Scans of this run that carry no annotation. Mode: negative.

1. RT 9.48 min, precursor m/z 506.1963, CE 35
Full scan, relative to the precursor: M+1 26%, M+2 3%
100.9334	999
101.9335	13
115.9204	13
130.9439	567

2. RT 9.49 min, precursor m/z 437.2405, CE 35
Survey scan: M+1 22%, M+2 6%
61.9881	999
191.0687	13

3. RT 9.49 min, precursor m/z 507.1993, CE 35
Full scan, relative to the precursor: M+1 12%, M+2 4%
96.9599	10
100.9333	999
101.9335	389
102.9317	13
115.9205	12
130.9439	521
131.9438	219
279.2329	23

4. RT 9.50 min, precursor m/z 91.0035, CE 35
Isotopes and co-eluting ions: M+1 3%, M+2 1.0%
55.9757	956
81.8785	999

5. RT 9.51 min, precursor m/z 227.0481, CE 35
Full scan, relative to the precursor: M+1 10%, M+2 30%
53.0030	124
78.9587	153
102.9883	193
130.9833	477
135.0815	104
158.9782	195
163.0759	115
181.0868	97
183.1388	442
227.0479	999

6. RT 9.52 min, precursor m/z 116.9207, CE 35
71.0500	13
73.0293	38
99.9255	999
100.9256	46

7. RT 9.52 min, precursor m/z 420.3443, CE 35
374.2451	999
375.2481	86

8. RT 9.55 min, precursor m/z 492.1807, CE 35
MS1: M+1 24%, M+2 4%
89.0240	14
99.9255	31
116.9282	999
117.9283	15

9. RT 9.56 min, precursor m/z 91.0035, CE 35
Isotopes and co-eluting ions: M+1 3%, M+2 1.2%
50.6997	966
56.3102	888
61.0011	999
70.0871	959
81.0737	855
84.6893	944
88.4405	824

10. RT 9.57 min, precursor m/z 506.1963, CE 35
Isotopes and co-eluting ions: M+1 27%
100.9333	999
101.9334	15
115.9204	15
130.9439	568
309.2798	23

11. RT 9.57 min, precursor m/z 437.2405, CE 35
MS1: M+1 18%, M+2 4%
61.9881	999
152.9955	14
173.5361	13

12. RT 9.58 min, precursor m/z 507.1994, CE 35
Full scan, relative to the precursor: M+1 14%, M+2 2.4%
96.9598	31
100.9333	999
101.9335	380
115.9204	16
130.9439	524
131.9438	208
152.9955	17
279.2327	48
309.2798	31
310.2832	21

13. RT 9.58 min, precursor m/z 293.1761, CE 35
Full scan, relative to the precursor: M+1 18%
71.0136	76
96.9598	42
177.0919	43
192.1153	66
205.1232	51
218.0948	18
220.1467	453
221.1545	999
236.1053	637
293.1772	76

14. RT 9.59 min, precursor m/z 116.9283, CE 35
71.0499	23
73.0292	35
99.9255	999
100.9256	42
116.9282	866

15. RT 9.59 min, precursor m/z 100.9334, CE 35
51.9160	64
62.9748	79
83.9306	363
100.9333	999

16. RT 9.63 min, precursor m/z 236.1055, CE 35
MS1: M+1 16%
101.9406	999
102.9485	244
145.9305	564
146.9387	188
163.0757	254
177.0919	685
178.0998	363
192.1154	467
222.1903	200
236.1057	733

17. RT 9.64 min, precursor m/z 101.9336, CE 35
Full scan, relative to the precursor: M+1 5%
55.0296	782
56.8265	923
61.6343	826
64.4959	852
83.5860	891
84.9310	989
85.7184	985
98.1944	999

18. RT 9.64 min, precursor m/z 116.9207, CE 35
71.0500	11
73.0293	39
99.9255	999
100.9257	55

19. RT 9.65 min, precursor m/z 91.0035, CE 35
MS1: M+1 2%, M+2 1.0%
56.7284	816
59.6093	935
64.7106	999
66.6249	890

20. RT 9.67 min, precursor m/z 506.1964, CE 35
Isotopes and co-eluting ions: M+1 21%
61.9880	82
79.9570	16
96.9598	25
100.9333	999
101.9334	17
130.9439	445
140.0117	16
214.0483	18
279.2327	18
309.2796	548

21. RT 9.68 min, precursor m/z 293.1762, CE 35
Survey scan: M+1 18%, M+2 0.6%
96.9598	336
136.0891	400
177.0917	70
192.1154	344
193.1595	964
220.1467	442
221.1545	999
236.1052	658
249.1859	341
293.1775	586

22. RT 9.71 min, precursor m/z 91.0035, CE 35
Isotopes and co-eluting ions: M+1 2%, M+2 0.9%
53.7171	999
73.7050	919
75.1837	926
84.0151	879

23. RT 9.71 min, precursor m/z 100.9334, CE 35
68.9644	116
83.9307	571
100.9333	999

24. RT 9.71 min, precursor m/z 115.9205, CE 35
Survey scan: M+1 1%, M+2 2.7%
50.0145	12
83.9305	19
97.9312	15
99.9255	999
115.9204	797

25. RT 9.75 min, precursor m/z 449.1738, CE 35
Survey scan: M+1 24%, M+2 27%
62.9639	36
78.9587	151
80.9745	33
96.9599	33
110.9849	98
143.1433	27
167.0111	107
280.2356	28
281.2485	999
355.1666	25

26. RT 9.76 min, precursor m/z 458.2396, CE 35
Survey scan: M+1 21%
61.9881	999
64.0812	15
79.9571	15
96.9599	23
115.8659	16
174.9557	21
298.0380	19
311.1693	18
322.2164	18
414.7514	19

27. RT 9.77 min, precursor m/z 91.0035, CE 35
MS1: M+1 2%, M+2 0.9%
51.6348	889
57.3011	903
69.0905	824
73.2180	999
74.3216	948
74.3340	877
75.8701	864

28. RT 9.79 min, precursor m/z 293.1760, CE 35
71.0136	32
79.9570	43
89.0241	25
96.9598	999
192.1152	30
220.1468	141
221.1544	385
236.1051	253
261.1494	179
293.1790	830

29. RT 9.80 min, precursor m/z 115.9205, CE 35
67.9052	11
83.9306	31
97.9310	31
99.9255	999
108.0859	11
115.9204	831

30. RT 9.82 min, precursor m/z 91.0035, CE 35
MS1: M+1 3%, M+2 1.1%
58.4039	745
62.7881	764
63.2324	999
65.5785	809
77.4112	841
81.5689	714

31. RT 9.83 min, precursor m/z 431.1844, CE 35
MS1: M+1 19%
78.9588	384
96.9598	243
110.9849	179
149.0010	206
158.9784	195
269.2410	193
283.2642	815
355.1672	999
385.1782	591
431.1831	527

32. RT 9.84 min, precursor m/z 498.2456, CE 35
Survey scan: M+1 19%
61.9881	999
79.9571	14
96.9598	50

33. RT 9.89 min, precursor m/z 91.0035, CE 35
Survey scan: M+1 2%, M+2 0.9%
54.5085	938
61.6764	843
62.2276	902
70.1316	814
78.1203	911
81.0597	810
81.8313	842
83.7309	999
87.3465	975
89.2801	902

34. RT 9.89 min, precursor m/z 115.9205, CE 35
83.9306	27
97.9311	21
98.0245	11
99.9255	999
115.9204	840

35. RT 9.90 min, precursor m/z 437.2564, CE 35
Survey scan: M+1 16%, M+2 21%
59.0136	160
61.9881	222
78.9588	221
96.9598	99
152.9956	418
277.1810	95
278.1842	166
279.1866	165
391.2854	999
437.2577	121

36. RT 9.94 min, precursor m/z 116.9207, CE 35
71.0500	18
73.0292	37
89.0242	15
99.9255	999
100.9256	56

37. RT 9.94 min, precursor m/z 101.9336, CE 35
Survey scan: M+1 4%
59.6434	391
65.2359	332
65.8536	372
72.2177	370
85.1413	347
99.9256	487
101.9336	999

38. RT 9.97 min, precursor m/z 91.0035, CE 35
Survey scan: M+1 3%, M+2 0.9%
52.0381	983
54.9173	847
57.6570	865
58.1305	835
64.3039	883
80.1520	999

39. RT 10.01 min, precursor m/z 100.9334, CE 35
59.9799	63
83.9306	440
85.0369	68
100.9334	999

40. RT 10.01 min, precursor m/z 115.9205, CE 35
83.9307	35
97.9310	19
99.9255	999
115.9204	801

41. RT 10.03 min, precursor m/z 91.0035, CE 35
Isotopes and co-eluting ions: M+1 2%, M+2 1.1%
52.1276	865
59.9936	835
62.7662	724
65.2343	999
72.5731	708
73.0499	719
78.3926	746
79.7177	865
86.3375	777

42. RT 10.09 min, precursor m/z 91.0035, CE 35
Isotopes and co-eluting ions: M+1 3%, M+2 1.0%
56.5641	910
58.3542	866
59.1472	853
64.0277	999
67.8373	873
79.9153	935
82.4036	822

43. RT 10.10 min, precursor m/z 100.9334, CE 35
63.9379	75
63.9523	78
70.0192	68
70.0357	69
83.9306	442
85.1003	77
88.0129	68
100.9333	999

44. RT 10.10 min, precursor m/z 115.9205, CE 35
83.9307	23
87.0153	12
97.9310	15
99.9255	999
115.9204	852

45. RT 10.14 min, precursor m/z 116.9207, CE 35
71.0501	10
73.0291	29
99.9255	999
100.9257	54

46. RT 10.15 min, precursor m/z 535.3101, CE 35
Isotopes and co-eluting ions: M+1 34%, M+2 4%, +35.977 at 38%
79.9570	33
96.9598	122
100.9333	24
149.9711	18
149.9796	34
149.9894	24
149.9991	25
150.0069	19
315.7642	17
535.3099	999

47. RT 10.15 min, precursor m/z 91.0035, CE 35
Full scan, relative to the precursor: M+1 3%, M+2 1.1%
57.5619	894
84.8041	999

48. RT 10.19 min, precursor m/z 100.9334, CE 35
54.0606	78
83.9306	456
100.9334	999

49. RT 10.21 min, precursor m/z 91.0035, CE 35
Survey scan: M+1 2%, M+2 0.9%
69.4281	965
76.7401	999
83.3286	963

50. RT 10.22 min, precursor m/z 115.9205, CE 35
83.9305	46
97.9311	32
99.9255	999
115.9204	853

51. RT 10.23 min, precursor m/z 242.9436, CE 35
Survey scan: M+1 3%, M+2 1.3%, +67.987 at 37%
59.0135	21
100.9333	34
114.8654	20
118.9660	432
146.9609	999
156.1653	21
160.9764	49
169.1596	24
174.9558	743
197.1907	28

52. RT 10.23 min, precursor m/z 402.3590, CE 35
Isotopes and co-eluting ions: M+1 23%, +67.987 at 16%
79.9571	573
96.9599	999
99.9256	579
100.9333	799
130.9441	437
256.8481	366
261.1184	427
271.7145	380
292.9835	413
381.8728	420

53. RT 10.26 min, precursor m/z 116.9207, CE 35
71.0499	12
73.0293	20
89.0241	12
99.9255	999
100.9256	62

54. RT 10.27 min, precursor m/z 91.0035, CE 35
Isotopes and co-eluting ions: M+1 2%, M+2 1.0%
50.2188	999
52.4900	914
54.9943	847
63.7362	866
80.2121	816

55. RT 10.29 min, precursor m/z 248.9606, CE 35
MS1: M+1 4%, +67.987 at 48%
79.9571	221
92.9193	32
112.9853	999
181.0031	27
205.1599	35
219.7758	31

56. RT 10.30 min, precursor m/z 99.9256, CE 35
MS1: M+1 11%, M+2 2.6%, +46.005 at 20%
59.7290	217
61.7580	201
73.3384	195
99.9255	999

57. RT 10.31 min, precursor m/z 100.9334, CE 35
79.6363	66
83.1970	63
83.9306	403
89.5617	58
92.4489	68
95.2706	69
95.2970	76
100.9333	999

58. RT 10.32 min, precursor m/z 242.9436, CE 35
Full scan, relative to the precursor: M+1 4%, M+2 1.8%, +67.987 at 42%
54.9470	16
59.0135	35
75.0073	17
97.1109	15
101.0606	14
118.9660	408
132.9818	25
146.9609	999
160.9767	44
174.9558	707

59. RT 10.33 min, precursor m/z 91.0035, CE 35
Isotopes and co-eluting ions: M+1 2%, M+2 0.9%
52.9757	761
55.6824	906
58.9452	999
62.0884	934
66.3868	790
66.6092	801
69.7000	948

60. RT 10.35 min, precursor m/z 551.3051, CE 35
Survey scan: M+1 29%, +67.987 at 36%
78.9589	26
79.9571	40
96.9597	100
100.9335	23
112.9853	82
152.9957	54
255.2334	35
296.2184	20
312.6999	22
551.3044	999

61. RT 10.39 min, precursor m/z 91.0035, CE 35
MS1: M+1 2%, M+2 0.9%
55.6843	878
66.3375	872
74.0164	999
76.3794	884
81.7166	932

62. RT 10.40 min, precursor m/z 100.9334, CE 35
83.9306	446
93.0826	59
100.9333	999

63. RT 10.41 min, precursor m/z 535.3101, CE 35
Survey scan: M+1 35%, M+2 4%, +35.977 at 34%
79.9572	31
96.9598	92
152.9957	27
169.0550	12
251.2017	21
332.9363	12
448.9188	16
467.2788	14
505.2998	18
535.3098	999

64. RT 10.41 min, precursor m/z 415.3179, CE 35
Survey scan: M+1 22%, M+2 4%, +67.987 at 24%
79.9572	207
85.0474	151
96.9599	999
96.9695	160
102.0558	874
152.9960	268
173.8569	159
204.9104	148
262.7426	156
279.2330	772

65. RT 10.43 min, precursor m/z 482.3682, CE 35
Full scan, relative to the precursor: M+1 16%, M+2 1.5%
78.9588	179
79.9571	84
96.9598	999
149.0604	57
152.9955	537
229.0172	46
255.2327	155
395.2199	158
435.3588	48
436.3625	383

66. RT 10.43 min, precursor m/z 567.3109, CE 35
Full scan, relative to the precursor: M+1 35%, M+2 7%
100.9334	999
115.9205	13
130.9439	604

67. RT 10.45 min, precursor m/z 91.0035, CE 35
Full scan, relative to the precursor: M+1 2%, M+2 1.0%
62.1163	999
71.1220	971
88.6488	931

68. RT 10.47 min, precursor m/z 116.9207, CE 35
71.0501	11
73.0293	29
89.0241	14
99.9255	999
100.9257	58

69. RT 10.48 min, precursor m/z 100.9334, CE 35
74.1846	52
82.7788	56
83.9306	365
90.2313	48
91.4916	58
96.3252	51
100.9334	999

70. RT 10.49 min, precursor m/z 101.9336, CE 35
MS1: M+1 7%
83.9306	677
99.9256	999
101.9335	461

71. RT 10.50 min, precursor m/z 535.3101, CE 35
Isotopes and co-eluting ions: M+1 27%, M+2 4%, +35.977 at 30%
79.9571	35
85.8866	12
89.0242	13
96.9598	121
121.0062	12
152.9954	15
307.2646	20
416.7156	13
505.2999	26
535.3098	999

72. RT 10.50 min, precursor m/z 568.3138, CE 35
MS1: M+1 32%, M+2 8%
79.9570	99
100.9333	999
101.9335	341
130.9439	562
131.9441	189
152.9957	57
221.1546	56
272.0960	37
283.2651	103
303.2336	44

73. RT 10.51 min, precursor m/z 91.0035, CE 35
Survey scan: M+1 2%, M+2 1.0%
65.8245	905
66.3195	833
68.0344	838
70.9222	999
72.2315	865

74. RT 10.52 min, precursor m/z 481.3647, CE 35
78.9587	32
79.9570	23
96.9598	999
152.9955	75
253.2171	14
284.2677	24
395.2209	19
409.3110	15
435.3577	20

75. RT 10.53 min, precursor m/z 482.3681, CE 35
78.9587	193
79.9571	80
96.9598	999
97.9592	27
98.9556	29
149.0604	40
152.9955	614
255.2330	130
395.2204	172
403.2859	44

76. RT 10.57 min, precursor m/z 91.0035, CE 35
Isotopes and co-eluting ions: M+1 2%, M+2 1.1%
54.0296	765
57.9967	831
61.9950	999
67.0379	882
69.0970	774
69.9987	833
71.0583	801
75.9887	720
78.0019	840
82.0070	947

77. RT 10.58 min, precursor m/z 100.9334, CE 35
83.9307	386
90.0937	58
95.0255	51
100.9333	999

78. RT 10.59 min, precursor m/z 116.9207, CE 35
71.0500	11
73.0292	27
89.0242	18
99.9255	999
100.9256	60

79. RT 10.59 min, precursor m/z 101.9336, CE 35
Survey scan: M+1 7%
83.9306	638
99.9255	999
101.9335	712

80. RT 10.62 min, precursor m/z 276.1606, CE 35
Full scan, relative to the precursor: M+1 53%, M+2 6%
52.0715	100
79.9571	561
80.9650	101
142.8644	118
174.1425	106
233.1546	173
239.9262	100
276.1595	999

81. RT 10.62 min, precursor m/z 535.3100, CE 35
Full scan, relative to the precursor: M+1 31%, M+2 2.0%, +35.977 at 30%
78.9588	20
79.9568	20
84.0116	11
96.9598	106
107.0510	13
152.9954	17
247.1380	11
270.2460	12
328.1270	11
535.3098	999

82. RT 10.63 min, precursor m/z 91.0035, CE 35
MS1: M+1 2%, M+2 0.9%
51.2225	685
52.6276	756
54.1356	792
55.9314	684
56.1195	630
58.3944	726
63.8246	791
65.1344	790
67.2867	882
70.9698	999

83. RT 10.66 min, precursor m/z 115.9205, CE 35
51.0077	10
83.9307	31
97.9311	28
99.9255	999
115.9204	829

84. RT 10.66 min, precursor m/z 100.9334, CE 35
51.9439	56
57.0343	64
83.9305	351
100.9333	999

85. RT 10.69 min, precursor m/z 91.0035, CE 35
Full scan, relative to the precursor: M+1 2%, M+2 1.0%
51.5879	845
55.2268	849
59.0560	780
69.8828	999
72.1259	951

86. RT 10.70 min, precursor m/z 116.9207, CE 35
73.0292	31
89.0242	13
99.9255	999
100.9256	65

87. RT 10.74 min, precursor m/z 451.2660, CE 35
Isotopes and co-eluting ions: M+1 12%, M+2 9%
78.9587	170
96.9597	54
140.0116	43
152.9956	52
167.0109	32
196.0376	108
253.2171	567
254.2206	999
283.2650	210
451.2659	261

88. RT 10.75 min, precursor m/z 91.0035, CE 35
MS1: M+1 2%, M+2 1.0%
50.5599	689
55.9871	979
64.5141	829
65.1821	771
73.1746	999

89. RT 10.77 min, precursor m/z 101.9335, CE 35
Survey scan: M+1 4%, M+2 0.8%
83.9308	905
99.9255	913
101.9335	999

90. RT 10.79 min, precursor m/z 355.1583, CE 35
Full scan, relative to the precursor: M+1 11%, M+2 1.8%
59.0136	20
84.9384	244
99.9255	136
100.9333	284
116.9282	999
117.9283	17
183.0118	42
309.1720	16
311.1685	63
355.1580	694

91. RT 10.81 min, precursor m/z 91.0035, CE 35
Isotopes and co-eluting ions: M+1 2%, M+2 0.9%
54.6043	960
55.4453	755
55.9933	707
57.2338	765
70.0661	879
84.7777	914
88.0146	999

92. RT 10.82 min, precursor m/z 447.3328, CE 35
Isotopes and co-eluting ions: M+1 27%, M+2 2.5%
61.9881	33
78.9588	196
96.9598	37
110.9851	70
149.0007	97
167.0110	109
191.9185	32
279.2328	999
280.2359	63
311.1688	49

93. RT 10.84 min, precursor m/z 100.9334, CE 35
53.4009	42
59.4392	51
67.5665	44
83.9306	467
100.9333	999

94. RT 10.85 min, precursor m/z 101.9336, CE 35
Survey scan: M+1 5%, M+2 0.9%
83.9307	925
95.0145	283
99.9256	673
101.9335	999

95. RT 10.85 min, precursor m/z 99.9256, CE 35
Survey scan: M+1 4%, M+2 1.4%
54.3502	146
99.9255	999

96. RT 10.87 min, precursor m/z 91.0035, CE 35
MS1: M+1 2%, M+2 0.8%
57.6074	776
62.5976	814
69.7504	905
71.9163	933
72.7065	959
81.9739	999

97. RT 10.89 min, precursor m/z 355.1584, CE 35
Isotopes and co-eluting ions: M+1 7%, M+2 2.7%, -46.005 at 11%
84.9384	233
99.9256	108
100.9332	206
116.9282	999
183.0118	36
293.1581	43
311.1678	74
340.2035	41
349.0024	30
355.1579	640

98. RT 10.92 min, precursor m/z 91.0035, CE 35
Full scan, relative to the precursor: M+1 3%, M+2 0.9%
50.9063	967
62.4098	999
66.8986	923
78.8535	786
84.3761	902

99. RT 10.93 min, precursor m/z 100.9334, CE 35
59.8889	47
83.9306	451
100.9333	999

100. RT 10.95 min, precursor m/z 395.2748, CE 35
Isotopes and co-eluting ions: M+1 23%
50.9857	126
59.0369	143
78.9587	230
78.9964	133
96.9598	999
107.9416	146
227.2015	185
237.1901	154
270.9441	130
385.2423	138

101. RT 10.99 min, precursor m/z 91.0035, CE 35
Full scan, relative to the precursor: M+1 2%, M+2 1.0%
53.9338	994
68.9415	930
74.0336	964
76.9596	959
85.0489	999

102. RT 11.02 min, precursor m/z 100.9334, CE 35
57.0046	48
80.9624	54
83.9306	394
100.9333	999

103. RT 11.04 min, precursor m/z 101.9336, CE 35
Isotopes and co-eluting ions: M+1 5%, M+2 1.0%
83.9305	862
93.8957	341
99.9257	803
101.9334	999

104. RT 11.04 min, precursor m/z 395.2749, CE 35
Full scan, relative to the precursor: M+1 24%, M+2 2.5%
78.9587	249
96.9598	999
149.9700	174
149.9781	185
149.9877	230
149.9964	157
150.0055	156
227.2017	151
327.1810	222
393.0215	146

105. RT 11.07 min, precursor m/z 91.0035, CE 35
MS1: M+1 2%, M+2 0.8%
51.9339	868
58.1571	829
61.8542	999
74.5398	868
75.7277	828
75.9124	851

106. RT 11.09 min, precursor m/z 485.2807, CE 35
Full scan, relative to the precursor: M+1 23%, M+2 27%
78.9588	83
79.9570	120
93.8711	72
96.0266	67
96.9598	235
198.7718	76
277.0195	66
306.1552	79
411.3169	80
485.2837	999

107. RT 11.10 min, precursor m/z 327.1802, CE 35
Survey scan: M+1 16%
149.9698	61
149.9774	72
149.9852	75
149.9934	82
183.0120	131
184.0152	139
185.0077	488
281.2483	290
299.2592	86
327.1777	999

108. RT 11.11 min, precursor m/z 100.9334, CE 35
56.0146	127
83.9306	563
94.9727	124
100.9334	999

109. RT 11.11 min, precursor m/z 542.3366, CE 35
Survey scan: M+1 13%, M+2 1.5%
78.9588	112
152.9955	36
224.0692	106
225.0726	59
255.2328	909
256.2362	999
257.2390	719
480.3094	81
481.3129	247
482.3153	801

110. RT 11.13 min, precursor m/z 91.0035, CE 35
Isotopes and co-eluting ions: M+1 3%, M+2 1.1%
51.6172	948
53.9273	955
54.5619	977
56.1146	999
68.3329	925
69.0554	972
74.2027	962
75.3634	977
76.7524	977
84.7171	939

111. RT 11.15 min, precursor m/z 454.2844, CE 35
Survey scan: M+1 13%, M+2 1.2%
78.9587	202
96.9598	239
140.0116	69
196.0378	120
197.0415	55
198.0420	47
255.2329	776
256.2362	999
257.2391	948
454.2834	470

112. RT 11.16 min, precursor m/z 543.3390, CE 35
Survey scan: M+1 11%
78.9587	164
79.9571	131
96.9598	76
255.2327	628
256.2362	999
257.2391	719
258.2416	290
481.3127	173
482.3149	297
483.3182	631

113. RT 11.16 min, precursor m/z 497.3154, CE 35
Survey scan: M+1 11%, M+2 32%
79.9571	526
96.9598	999
149.9733	82
149.9808	117
149.9879	128
149.9960	113
150.0033	94
152.9957	124
163.0762	97
269.2488	95

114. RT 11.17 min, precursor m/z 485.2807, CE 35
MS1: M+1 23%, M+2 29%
74.0620	50
78.9589	102
96.9598	324
119.0724	47
152.9956	102
197.0218	82
213.1984	46
224.9052	56
440.4005	48
485.2826	999

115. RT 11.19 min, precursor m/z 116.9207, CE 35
73.0293	47
99.9255	999
100.9257	70

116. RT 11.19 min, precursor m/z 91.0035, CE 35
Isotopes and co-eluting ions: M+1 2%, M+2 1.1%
51.3335	812
54.3551	773
57.8865	779
59.8886	999
60.9649	794
73.5544	748

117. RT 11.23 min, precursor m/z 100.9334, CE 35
56.0537	55
83.9305	409
100.9333	999

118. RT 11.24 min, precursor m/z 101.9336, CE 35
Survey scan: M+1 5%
50.9956	287
83.9306	922
99.9257	999
101.9337	685

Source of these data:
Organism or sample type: Homo sapiens
Instrument: Thermo Fusion Tribrid Orbitrap
This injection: treatment: before FMT-AID; material: colon biopsy; clinical group: ulcerative colitis; sample source: Biopsy; chromatography: Reversed phase; ACQUITY UPLC CSH C18 (100 x 1 mm, 1.7 um)
Dataset: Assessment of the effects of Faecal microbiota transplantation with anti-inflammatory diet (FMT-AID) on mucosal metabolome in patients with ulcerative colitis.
